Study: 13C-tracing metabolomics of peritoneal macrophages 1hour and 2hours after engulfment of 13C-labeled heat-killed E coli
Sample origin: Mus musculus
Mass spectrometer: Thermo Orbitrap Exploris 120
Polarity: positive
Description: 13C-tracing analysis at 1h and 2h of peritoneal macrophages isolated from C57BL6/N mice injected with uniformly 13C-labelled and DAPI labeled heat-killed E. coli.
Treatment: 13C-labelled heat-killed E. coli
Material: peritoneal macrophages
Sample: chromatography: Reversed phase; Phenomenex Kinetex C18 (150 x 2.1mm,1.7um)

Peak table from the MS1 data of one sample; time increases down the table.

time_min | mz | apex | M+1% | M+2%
1.82 | 102.092 | 1.7e5 | - | -
1.82 | 327.170 | 1.5e5 | - | -
1.82 | 112.519 | 1.4e5 | - | -
1.82 | 77.999 | 1.4e5 | - | -
1.82 | 169.122 | 1.3e5 | - | -
1.82 | 110.519 | 1.2e5 | - | -
1.82 | 102.536 | 1.1e5 | - | -
1.82 | 99.014 | 2.7e5 | - | -
1.82 | 343.212 | 1.5e5 | - | -
1.82 | 99.012 | 1.5e5 | - | -
1.82 | 257.168 | 1.1e5 | - | -
1.82 | 126.972 | 1.1e5 | - | -
1.82 | 133.975 | 5.8e4 | - | -
1.83 | 331.205 | 7.4e5 | 19 | -
1.83 | 167.999 | 1.5e5 | - | -
1.83 | 200.972 | 1.4e5 | - | -
1.83 | 185.154 | 1.4e5 | - | -
1.83 | 172.133 | 1.4e5 | - | -
1.83 | 241.180 | 1.0e5 | - | -
1.83 | 321.131 | 7.1e4 | - | -
1.83 | 167.013 | 1.8e5 | - | -
1.83 | 353.117 | 1.6e5 | - | -
1.83 | 155.992 | 5.7e4 | - | -
1.84 | 332.243 | 3.4e5 | - | -
1.84 | 159.969 | 1.8e5 | - | -
1.84 | 250.122 | 1.0e5 | - | -
1.84 | 89.008 | 1.0e5 | - | -
1.84 | 116.524 | 7.7e4 | - | -
1.84 | 90.008 | 1.4e5 | - | -
1.84 | 404.236 | 1.1e5 | - | -
1.84 | 174.953 | 1.1e5 | - | -
1.84 | 408.213 | 8.7e4 | - | -
1.84 | 434.762 | 7.0e4 | - | -
1.84 | 83.038 | 6.1e4 | - | -
1.84 | 115.075 | 1.1e6 | 6 | -
1.84 | 94.045 | 5.0e5 | - | -
1.84 | 305.153 | 3.1e5 | - | -
1.84 | 288.217 | 2.5e5 | - | -
1.84 | 118.528 | 2.1e5 | - | -
1.84 | 273.167 | 2.0e5 | - | -
